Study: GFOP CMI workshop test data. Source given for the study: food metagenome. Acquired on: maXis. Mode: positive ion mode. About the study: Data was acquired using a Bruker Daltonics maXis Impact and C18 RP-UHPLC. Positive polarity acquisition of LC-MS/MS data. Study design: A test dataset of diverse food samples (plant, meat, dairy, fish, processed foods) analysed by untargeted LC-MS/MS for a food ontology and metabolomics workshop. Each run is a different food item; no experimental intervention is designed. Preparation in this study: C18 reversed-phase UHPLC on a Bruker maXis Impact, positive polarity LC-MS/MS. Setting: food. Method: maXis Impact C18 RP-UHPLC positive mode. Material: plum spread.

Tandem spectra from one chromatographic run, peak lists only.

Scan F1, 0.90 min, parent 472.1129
139.039 = 100
291.085 = 43
123.043 = 26
165.053 = 20
207.065 = 15
147.045 = 13
140.042 = 8
292.087 = 7
181.049 = 4
124.046 = 3
273.075 = 3
249.076 = 3
237.028 = 3
151.038 = 3
205.090 = 2
205.053 = 2
169.048 = 2
163.036 = 2
148.050 = 2
365.055 = 2

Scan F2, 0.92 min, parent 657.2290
188.070 = 100
205.096 = 36
189.073 = 13
146.059 = 7
206.099 = 5
291.085 = 5
159.091 = 3
139.038 = 2
144.081 = 2
132.082 = 1
190.073 = 1

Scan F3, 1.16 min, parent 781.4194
261.144 = 100
262.146 = 13
132.101 = 12
244.117 = 3
198.111 = 2
263.147 = 2

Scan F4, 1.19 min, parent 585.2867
261.144 = 100
132.101 = 42
244.115 = 16
198.112 = 13
262.144 = 9
130.049 = 6
86.098 = 5
133.104 = 3
261.082 = 3
245.117 = 2
283.130 = 2
327.088 = 2
263.146 = 1

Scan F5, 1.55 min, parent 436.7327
139.039 = 100
275.090 = 33
149.059 = 26
107.049 = 15
191.069 = 14
140.042 = 9
145.062 = 4
276.092 = 4
233.080 = 3
169.048 = 3
181.050 = 3
150.065 = 3
257.078 = 3
163.075 = 2
192.072 = 2
121.066 = 2
173.058 = 2
189.091 = 1
436.729 = 1
151.040 = 1
163.039 = 1

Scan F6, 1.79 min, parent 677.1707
291.085 = 100
139.038 = 71
123.042 = 21
165.054 = 20
292.089 = 20
177.054 = 11
207.060 = 6
147.044 = 6
140.038 = 4
273.077 = 3
293.092 = 2
289.068 = 2
249.080 = 2
151.041 = 2
169.049 = 2
179.069 = 2
141.046 = 2

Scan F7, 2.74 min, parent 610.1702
193.063 = 100
322.105 = 67
233.060 = 23
176.037 = 21
194.066 = 15
158.026 = 15
323.105 = 13
175.053 = 10
261.075 = 8
193.031 = 7
289.070 = 7
139.040 = 6
130.049 = 5
135.044 = 5
304.094 = 4
151.040 = 4
259.070 = 4
241.066 = 4
324.109 = 4
177.042 = 4
90.054 = 3
76.024 = 3
178.032 = 3
305.085 = 3
360.051 = 3
215.046 = 3
235.057 = 2

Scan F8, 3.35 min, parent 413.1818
413.182 = 100
120.078 = 7
156.077 = 7
129.102 = 6
184.075 = 6
110.070 = 6
203.052 = 5
251.126 = 4
411.172 = 4
135.118 = 4
183.150 = 3
285.096 = 3
271.112 = 3
127.039 = 3
130.063 = 3

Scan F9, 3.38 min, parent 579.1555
247.062 = 100
151.039 = 33
259.063 = 30
123.044 = 21
303.089 = 20
163.040 = 19
248.065 = 18
287.058 = 15
409.094 = 14
271.062 = 13
301.074 = 13
139.039 = 11
110.073 = 11
333.100 = 8
131.079 = 8
165.055 = 7
283.061 = 7
195.087 = 7
285.076 = 7
229.048 = 6
435.112 = 6
159.078 = 6
104.053 = 6
179.034 = 5
315.090 = 5
260.065 = 5
147.044 = 5
275.059 = 4
164.043 = 4
181.049 = 4
167.094 = 4
137.023 = 4
127.041 = 4
272.065 = 4
149.025 = 3
129.103 = 3

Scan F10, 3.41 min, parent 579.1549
247.062 = 100
151.039 = 38
259.061 = 32
123.044 = 27
163.040 = 20
303.090 = 19
139.041 = 19
287.057 = 18
271.063 = 16
409.097 = 15
248.065 = 14
165.057 = 13
301.072 = 11
147.047 = 11
275.055 = 9
131.083 = 9
283.062 = 9
110.073 = 8
435.112 = 7
193.050 = 7
410.095 = 7
231.065 = 6
313.073 = 6
136.078 = 6
129.105 = 5
285.078 = 5
291.088 = 5
292.138 = 5
299.050 = 4
315.087 = 4
333.098 = 4
215.049 = 4
304.095 = 4
229.049 = 4
153.060 = 4
159.076 = 4

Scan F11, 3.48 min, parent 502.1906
181.087 = 100
193.066 = 38
322.108 = 14
233.060 = 13
129.104 = 13
182.089 = 12
176.041 = 12
158.030 = 11
175.057 = 4
84.047 = 4
142.037 = 3
259.081 = 3
116.071 = 3
183.151 = 3
84.083 = 3
130.048 = 3
241.057 = 3
166.067 = 3

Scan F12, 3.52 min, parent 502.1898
181.088 = 100
193.066 = 42
176.039 = 19
158.027 = 12
129.105 = 10
322.111 = 9
120.080 = 8
182.093 = 8
181.057 = 6
84.083 = 4
130.051 = 4
221.084 = 4
304.108 = 4
121.065 = 4
175.052 = 4

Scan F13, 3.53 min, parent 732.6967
177.088 = 100
104.054 = 35
146.064 = 27
159.078 = 26
129.102 = 25
101.072 = 22
174.060 = 21
302.122 = 17
649.992 = 16
650.654 = 15
674.001 = 13
650.324 = 13
644.314 = 12
672.360 = 11
216.099 = 11
248.126 = 11
644.647 = 11
581.630 = 10
173.096 = 10
287.138 = 10
693.860 = 9
131.083 = 9
178.090 = 9
732.692 = 9
674.339 = 9
673.674 = 8
697.008 = 8
726.696 = 8
644.985 = 8
129.068 = 8
260.109 = 8
202.086 = 8
697.338 = 8
189.072 = 8
84.082 = 8
198.090 = 8

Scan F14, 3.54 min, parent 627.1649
303.053 = 100
624.044 = 17
304.056 = 16
129.103 = 8
465.107 = 8
625.045 = 4
136.075 = 4
302.990 = 3
110.071 = 3
466.104 = 3
177.086 = 3
174.060 = 2
212.101 = 2

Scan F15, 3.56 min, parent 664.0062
622.035 = 100
129.102 = 45
110.073 = 26
136.077 = 19
262.144 = 16
664.002 = 15
490.273 = 12
479.229 = 12
482.233 = 11
185.097 = 10
292.174 = 9
642.288 = 8
240.138 = 7
101.073 = 7
461.229 = 7
226.118 = 6
658.021 = 6
550.791 = 6
84.083 = 6
157.097 = 6
605.803 = 6
84.047 = 6
284.141 = 6
558.025 = 6
394.216 = 6
541.773 = 5
229.082 = 5
595.310 = 5

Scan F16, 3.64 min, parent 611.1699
273.079 = 100
153.020 = 44
274.082 = 17
171.031 = 8
141.019 = 5
147.046 = 3
154.023 = 2
275.085 = 2
179.035 = 2
195.031 = 2
121.066 = 1
127.040 = 1
159.032 = 1

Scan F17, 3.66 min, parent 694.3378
694.335 = 100
686.324 = 18
685.824 = 16
120.083 = 16
133.063 = 13
104.055 = 12
129.104 = 12
110.073 = 10
136.078 = 10
161.076 = 9
649.831 = 8
637.828 = 7
686.821 = 7
460.732 = 6
205.101 = 6
446.745 = 6
451.180 = 6
637.300 = 6
687.328 = 5
169.096 = 5
147.047 = 5

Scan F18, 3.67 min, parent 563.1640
231.068 = 100
147.048 = 29
287.062 = 22
123.046 = 21
129.102 = 20
151.041 = 20
285.080 = 18
303.089 = 15
232.072 = 14
243.070 = 14
409.101 = 13
107.049 = 11
163.042 = 11
247.061 = 11
257.048 = 10
139.040 = 10
165.058 = 10
207.065 = 9
299.059 = 8
136.075 = 7
179.038 = 7
273.080 = 7
110.070 = 6
244.067 = 6
419.114 = 6
267.072 = 6
275.058 = 6
203.112 = 6
393.104 = 6

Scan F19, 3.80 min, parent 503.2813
261.149 = 100
132.104 = 58
86.099 = 27
198.115 = 26
374.235 = 20
244.123 = 19
243.138 = 17
262.152 = 15
152.109 = 10
130.052 = 8
503.281 = 7
225.127 = 6
328.229 = 5
197.133 = 5
375.239 = 4
215.142 = 4
133.107 = 4
142.053 = 3
199.120 = 3
245.125 = 2
485.269 = 2
84.047 = 2
263.154 = 2
170.119 = 2
87.103 = 2
180.104 = 2
148.063 = 1
486.256 = 1
129.107 = 1
329.232 = 1
226.115 = 1
372.182 = 1

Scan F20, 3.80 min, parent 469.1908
191.084 = 100
307.134 = 72
325.145 = 59
175.090 = 17
308.136 = 17
289.122 = 16
192.087 = 12
326.149 = 10
433.168 = 9
271.116 = 6
451.181 = 6
109.030 = 5
99.047 = 5
415.159 = 5
290.123 = 5
349.152 = 4
117.057 = 4
207.068 = 4
203.084 = 4
398.149 = 4
120.083 = 4
127.040 = 3
233.096 = 3
243.117 = 3
397.145 = 3
171.112 = 3
175.043 = 3
204.094 = 3
309.138 = 3
389.145 = 3
231.121 = 2
416.165 = 2
304.061 = 2

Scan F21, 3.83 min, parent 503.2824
261.148 = 100
132.105 = 53
86.099 = 42
129.104 = 32
198.116 = 32
243.138 = 25
244.122 = 22
374.234 = 22
262.155 = 17
130.053 = 13
251.098 = 12
152.106 = 9
328.225 = 9
338.185 = 8
375.236 = 8
84.046 = 8
388.236 = 8
215.144 = 8
142.053 = 7
199.119 = 7
136.079 = 7
245.123 = 7
84.084 = 6
170.123 = 5
229.134 = 5
169.100 = 5
225.129 = 5
240.135 = 5
120.082 = 5
345.246 = 4

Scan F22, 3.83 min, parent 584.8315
287.059 = 100
288.063 = 50
584.830 = 20
437.182 = 15
501.323 = 14
129.105 = 14
419.174 = 12
388.238 = 10
438.188 = 8
320.134 = 7
136.079 = 6
302.126 = 6
155.086 = 6
312.131 = 6
289.064 = 5
110.074 = 5
215.139 = 5
338.146 = 5
420.171 = 5
226.117 = 4
86.096 = 4
583.311 = 4
102.058 = 4
229.133 = 4
197.129 = 4
325.130 = 3
566.227 = 3
271.181 = 3
317.193 = 3
84.079 = 3
120.083 = 3
411.187 = 3
421.175 = 3
430.275 = 3
367.135 = 3

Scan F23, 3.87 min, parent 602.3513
213.127 = 100
310.182 = 100
129.105 = 24
311.184 = 19
195.118 = 19
214.130 = 14
86.099 = 13
229.161 = 12
126.057 = 11
136.078 = 10
552.258 = 10
254.169 = 9
569.279 = 9
116.074 = 8
70.069 = 8
334.679 = 7
481.213 = 7
317.094 = 7
498.248 = 6
600.349 = 6
599.353 = 5
167.119 = 5
369.198 = 4
448.264 = 4
570.280 = 4
212.150 = 4
215.138 = 4
84.082 = 4
127.048 = 4
391.221 = 4
447.765 = 4
330.212 = 4
110.074 = 4
249.114 = 4
470.240 = 4
553.254 = 4

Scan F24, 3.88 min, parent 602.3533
213.127 = 100
310.184 = 90
311.188 = 18
129.104 = 17
214.130 = 12
126.057 = 12
86.099 = 11
195.119 = 10
136.080 = 10
254.166 = 10
569.287 = 9
481.217 = 8
423.271 = 7
167.121 = 7
110.073 = 6
175.122 = 6
240.142 = 6
498.240 = 6
369.193 = 5
334.672 = 5
447.763 = 5
120.081 = 5
70.068 = 4
211.148 = 4
237.143 = 4
448.269 = 4
553.251 = 4
84.044 = 4
552.262 = 4
202.129 = 4
391.228 = 4
570.285 = 4

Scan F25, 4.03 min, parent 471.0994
471.099 = 100
308.035 = 49
309.042 = 47
379.039 = 44
361.030 = 37
287.059 = 30
185.046 = 12
380.043 = 12
288.064 = 10
310.048 = 8
343.020 = 8
362.033 = 8
136.078 = 4
97.030 = 4
344.019 = 3
363.041 = 3
327.046 = 3
311.050 = 2
383.038 = 2
325.011 = 2
407.178 = 2
360.984 = 2
129.105 = 2

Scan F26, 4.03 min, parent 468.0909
379.041 = 100
309.042 = 67
308.036 = 66
361.031 = 59
287.061 = 51
380.045 = 19
343.019 = 17
288.060 = 17
185.044 = 15
362.031 = 12
263.087 = 9
325.005 = 8
129.105 = 6
136.077 = 6
85.030 = 5

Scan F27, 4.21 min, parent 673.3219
145.052 = 100
127.041 = 91
285.190 = 41
137.099 = 40
331.198 = 34
163.063 = 32
267.178 = 27
313.187 = 26
367.219 = 26
275.204 = 26
349.208 = 25
103.041 = 24
165.093 = 20
303.201 = 14
271.084 = 13
187.064 = 13
307.110 = 12
287.204 = 12
257.196 = 12
85.030 = 11
146.055 = 11
239.182 = 10
289.097 = 8
350.212 = 8
217.136 = 8
332.200 = 8
269.196 = 7
205.072 = 7
245.134 = 7
109.030 = 7
99.046 = 7
314.191 = 6
97.031 = 6
195.109 = 6
129.104 = 6
654.303 = 6

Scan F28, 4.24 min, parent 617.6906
540.017 = 100
547.333 = 89
247.110 = 59
604.377 = 59
230.080 = 55
603.876 = 52
133.063 = 52
169.135 = 52
547.834 = 48
477.999 = 41
129.104 = 40
558.029 = 36
213.054 = 35
197.133 = 28
311.176 = 26
426.207 = 26
476.004 = 25
548.335 = 24
604.880 = 23
70.068 = 21
443.234 = 20
483.302 = 20
413.989 = 19
188.069 = 18
589.879 = 18
104.055 = 18
483.811 = 16
226.159 = 16
455.986 = 15
415.978 = 15
87.058 = 14
185.058 = 14
393.976 = 14
590.380 = 13
370.215 = 13
86.097 = 13

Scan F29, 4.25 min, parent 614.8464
547.333 = 100
603.877 = 75
230.081 = 70
129.105 = 69
169.136 = 60
133.063 = 51
547.835 = 50
247.109 = 50
604.375 = 38
197.131 = 38
213.054 = 33
426.205 = 30
70.067 = 24
589.881 = 23
226.160 = 23
483.304 = 23
104.056 = 21
443.233 = 19
604.879 = 19
311.175 = 19
188.070 = 18
491.817 = 18
533.336 = 17
312.167 = 16
409.183 = 15
498.807 = 15
548.337 = 14
185.061 = 14
212.069 = 13
86.098 = 13
582.850 = 12
426.761 = 12
469.300 = 12
370.212 = 12
590.383 = 12
470.236 = 11

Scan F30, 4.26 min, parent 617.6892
547.334 = 100
540.016 = 96
169.136 = 82
603.876 = 79
230.081 = 79
547.833 = 71
247.108 = 66
129.105 = 63
133.063 = 57
604.377 = 55
426.209 = 46
213.053 = 43
477.999 = 40
558.025 = 39
370.215 = 36
311.178 = 35
197.133 = 35
104.054 = 34
589.877 = 32
548.338 = 30
491.814 = 27
476.005 = 27
226.160 = 25
604.882 = 25
483.305 = 24
202.085 = 23
212.071 = 23
393.979 = 21
70.068 = 21
455.998 = 21
86.099 = 21
415.979 = 20
413.979 = 19
188.071 = 18
229.099 = 18
590.379 = 17

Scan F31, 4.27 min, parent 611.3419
547.331 = 100
603.879 = 93
547.833 = 58
212.071 = 56
229.094 = 53
129.105 = 51
169.135 = 49
425.222 = 49
604.371 = 42
195.045 = 42
197.132 = 32
408.194 = 30
86.099 = 28
104.055 = 26
483.303 = 19
226.160 = 18
604.884 = 16
70.069 = 16
370.209 = 16
170.139 = 15
110.073 = 14
533.341 = 14
548.335 = 13
609.309 = 12
470.248 = 12
491.821 = 12
120.082 = 11
590.375 = 11
409.194 = 11
271.108 = 10
355.204 = 10
426.240 = 10
225.133 = 10
483.798 = 9
492.323 = 9
499.293 = 9

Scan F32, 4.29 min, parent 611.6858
547.333 = 100
603.876 = 79
547.835 = 78
169.136 = 67
129.104 = 65
212.070 = 51
604.381 = 49
195.043 = 47
229.097 = 41
425.221 = 31
483.310 = 29
408.196 = 26
170.059 = 25
226.157 = 25
197.131 = 25
104.056 = 24
491.815 = 23
548.337 = 22
589.879 = 22
86.098 = 19
604.879 = 17
311.179 = 16
110.075 = 15
469.301 = 14
70.067 = 14
120.082 = 14
470.235 = 14
426.764 = 13
409.197 = 13
136.077 = 13
483.806 = 12
548.833 = 12
101.074 = 11
370.210 = 11
412.762 = 11
498.806 = 11

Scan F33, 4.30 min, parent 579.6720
133.063 = 100
547.333 = 91
169.135 = 50
547.836 = 44
129.105 = 40
197.130 = 38
329.187 = 26
104.055 = 21
548.334 = 20
483.304 = 17
70.068 = 15
226.156 = 14
483.804 = 12
312.156 = 12
242.152 = 11
469.302 = 11
426.759 = 11
232.132 = 11
370.216 = 10
492.317 = 10
533.336 = 10
538.823 = 10
86.099 = 10
491.821 = 9
469.805 = 9
365.221 = 8
498.804 = 8
87.059 = 8
499.310 = 8
355.207 = 7
470.231 = 7
490.792 = 7
412.756 = 6
413.261 = 6
533.843 = 6
328.173 = 6

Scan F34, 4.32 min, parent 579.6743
133.064 = 100
169.136 = 80
547.333 = 76
547.832 = 65
129.104 = 56
197.131 = 29
70.068 = 27
104.054 = 22
312.162 = 22
226.158 = 21
329.187 = 21
548.333 = 19
491.814 = 19
273.080 = 17
483.803 = 16
469.307 = 15
370.215 = 14
412.763 = 14
86.098 = 13
492.324 = 12
426.764 = 11
533.329 = 11
483.303 = 11
153.019 = 10
498.808 = 10
470.233 = 10
232.131 = 9
242.153 = 9
87.057 = 8
533.839 = 8
370.723 = 8
548.839 = 8
84.081 = 7
365.227 = 7
469.806 = 7
170.140 = 6

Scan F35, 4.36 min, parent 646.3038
333.070 = 100
334.070 = 17
337.113 = 13
129.106 = 11
335.065 = 8
293.213 = 7
291.203 = 7
141.019 = 6
91.041 = 6
120.083 = 6
163.066 = 5
471.132 = 5
97.031 = 5
169.137 = 5
242.158 = 5
338.121 = 5
197.132 = 5
86.098 = 5
145.050 = 5
423.376 = 5

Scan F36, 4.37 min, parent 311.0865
156.079 = 100
156.014 = 39
108.046 = 36
311.086 = 19
92.052 = 18
154.064 = 12
245.107 = 11
173.061 = 9
218.027 = 9
155.071 = 8
157.082 = 6
141.056 = 5
230.084 = 4
127.052 = 4
110.062 = 3
125.060 = 3
157.016 = 3
109.050 = 3
120.057 = 2
158.010 = 2
246.109 = 1
126.067 = 1
93.056 = 1
236.036 = 1
140.046 = 1

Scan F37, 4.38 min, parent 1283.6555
423.371 = 100
163.063 = 67
441.383 = 38
145.052 = 36
424.375 = 30
325.119 = 28
405.359 = 21
599.408 = 15
321.088 = 13
442.386 = 11
141.020 = 10
217.198 = 9
127.041 = 9
159.032 = 8
339.098 = 7
600.411 = 7
406.363 = 7
617.420 = 7
177.042 = 7
581.395 = 6
203.183 = 6
425.379 = 4
85.031 = 4
205.161 = 4
365.330 = 4
189.165 = 4
164.066 = 4
219.178 = 3
326.125 = 3
191.182 = 3
201.168 = 3
618.426 = 3
289.097 = 3
146.054 = 3
303.074 = 3
207.177 = 3

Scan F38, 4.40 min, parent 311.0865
156.079 = 100
108.047 = 37
156.014 = 33
92.051 = 20
311.086 = 16
245.107 = 14
173.061 = 10
154.065 = 8
155.071 = 7
230.085 = 6
218.026 = 5
295.117 = 5
157.084 = 5
110.062 = 4
127.051 = 4
125.059 = 3
120.056 = 3
93.057 = 3
126.068 = 2
124.052 = 2
236.035 = 2
141.057 = 2
128.057 = 2
157.017 = 2
158.009 = 2
149.065 = 1
246.101 = 1
219.032 = 1
296.101 = 1
231.091 = 1

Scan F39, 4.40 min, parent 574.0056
311.177 = 100
547.333 = 64
169.136 = 46
547.833 = 45
129.106 = 45
197.133 = 20
370.217 = 20
86.098 = 19
469.304 = 19
104.056 = 18
483.802 = 17
548.333 = 16
312.181 = 15
491.812 = 11
226.158 = 11
120.082 = 11
469.811 = 10
70.067 = 9
483.304 = 9
242.155 = 9
84.083 = 8
136.078 = 8
533.837 = 8
170.140 = 7
499.310 = 7
313.183 = 7
412.762 = 7
492.318 = 6
533.338 = 6
420.778 = 6
514.272 = 6
84.046 = 5
328.212 = 5
426.263 = 5
214.123 = 5
484.810 = 5

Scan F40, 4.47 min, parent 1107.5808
439.366 = 100
421.355 = 73
440.370 = 35
163.063 = 26
422.358 = 24
457.377 = 23
141.020 = 16
145.052 = 12
423.368 = 12
571.412 = 11
381.323 = 10
403.343 = 10
159.032 = 10
615.403 = 10
597.392 = 10
441.375 = 7
553.402 = 6
339.098 = 6
458.377 = 6
177.042 = 6
589.422 = 5
321.087 = 5
219.178 = 5
633.410 = 4
572.414 = 4
409.353 = 4
127.041 = 4
598.394 = 4
189.167 = 3
207.177 = 3
535.387 = 3
382.325 = 3
616.409 = 3
205.162 = 3
245.196 = 3
579.380 = 3
